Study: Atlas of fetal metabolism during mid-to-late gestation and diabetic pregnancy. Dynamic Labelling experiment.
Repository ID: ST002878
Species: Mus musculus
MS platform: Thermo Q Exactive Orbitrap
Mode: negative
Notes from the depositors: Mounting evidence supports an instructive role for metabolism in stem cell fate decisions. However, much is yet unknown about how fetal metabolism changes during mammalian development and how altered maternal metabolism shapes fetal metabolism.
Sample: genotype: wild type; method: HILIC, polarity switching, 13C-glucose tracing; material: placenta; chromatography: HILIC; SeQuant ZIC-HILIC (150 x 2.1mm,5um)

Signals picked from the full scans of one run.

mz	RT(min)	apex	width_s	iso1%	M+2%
94.9236	1.03	2.2e4	36	-	-
335.8824	1.03	2.0e4	53	-	-
608.7874	1.03	1.3e4	46	-	-
96.9683	1.03	1.2e4	63	-	-
138.0545	1.03	7.4e3	27	-	-
246.0562	1.09	7.9e4	53	10	36
458.8249	1.09	6.2e4	53	-	-
394.8498	1.09	2.9e4	50	-	-
189.9253	1.09	2.8e4	53	-	-
118.9502	1.09	2.7e4	50	-	-
460.8218	1.09	2.0e4	46	-	-
714.7513	1.09	1.6e4	56	-	-
816.7079	1.09	1.5e4	43	-	-
198.8910	1.09	1.2e4	20	-	-
344.8478	1.09	9.9e3	27	-	-
304.8551	1.09	9.7e3	27	-	-
229.0705	1.09	8.7e3	50	-	-
118.8982	1.09	8.1e3	20	-	-
286.8896	1.15	1.2e5	57	-	-
180.9248	1.15	1.2e5	53	-	-
392.8534	1.15	8.7e4	53	-	-
248.8940	1.15	6.6e4	57	-	-
288.8867	1.15	4.2e4	53	-	-
182.9220	1.15	3.8e4	57	-	-
74.9605	1.15	2.5e4	50	-	-
776.7174	1.15	2.1e4	43	-	-
604.7817	1.15	1.4e4	43	-	-
500.8139	1.15	1.2e4	37	-	-
76.9575	1.15	1.2e4	36	-	-
695.7550	1.15	1.0e4	37	-	-
77.9682	1.15	9.9e3	33	-	-
211.1328	1.15	9.5e3	56	-	-
240.8808	1.15	8.6e3	17	-	-
352.8608	1.20	1.0e5	57	-	-
295.8897	1.20	3.6e4	53	-	-
92.9266	1.20	3.0e4	40	-	-
564.7884	1.20	2.5e4	50	-	-
83.9608	1.20	2.5e4	50	-	-
224.0118	1.20	2.2e4	46	-	-
710.7455	1.20	2.0e4	46	-	-
